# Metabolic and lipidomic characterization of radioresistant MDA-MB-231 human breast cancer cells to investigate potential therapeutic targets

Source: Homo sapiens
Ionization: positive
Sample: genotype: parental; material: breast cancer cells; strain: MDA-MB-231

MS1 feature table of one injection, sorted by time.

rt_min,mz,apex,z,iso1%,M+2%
0.06,769.6,1.6e4,-,-,-
0.06,818.4,3.1e4,-,-,-
0.06,816.3,2.6e4,-,-,-
0.06,704.6,1.8e4,-,-,-
0.06,746.7,2.7e4,-,-,-
0.06,1032.2,1.7e4,-,-,-
0.06,762.8,2.1e4,-,-,-
0.06,766.5,1.9e4,-,-,-
0.07,720.0,2.0e4,-,-,-
0.07,834.2,1.9e4,-,-,-
0.07,1039.3,2.1e4,-,-,-
0.07,1036.0,2.1e4,-,-,-
0.07,1169.2,2.0e4,-,-,-
0.07,680.1,1.8e4,-,-,-
0.07,677.3,1.6e4,-,-,-
0.08,704.9,2.1e4,-,-,-
0.08,703.5,2.0e4,-,-,-
0.08,783.7,2.6e4,-,-,-
0.08,817.8,1.9e4,-,-,-
0.08,1070.3,1.7e4,-,-,-
0.08,1072.0,1.8e4,-,-,-
0.08,1045.4,1.7e4,-,-,-
0.08,733.6,2.8e4,-,-,-
0.08,592.5,2.1e4,-,-,-
0.08,1042.3,2.0e4,-,-,-
0.08,747.4,1.7e4,-,-,-
0.08,508.7,2.4e4,-,-,-
0.08,593.5,1.7e4,-,-,-
0.08,1167.9,1.7e4,-,-,-
0.08,808.2,1.6e4,-,-,-
0.09,748.4,2.0e4,-,-,-
0.09,775.0,2.4e4,-,-,-
0.09,522.4,1.9e4,-,-,-
0.09,774.5,1.9e4,-,-,-
0.09,1008.5,1.9e4,-,-,-
0.09,1028.1,1.6e4,-,-,-
0.09,822.7,2.3e4,-,-,-
0.09,676.2,1.7e4,-,-,-
0.09,704.4,3.0e4,1,39,-
0.09,732.1,2.3e4,-,-,-
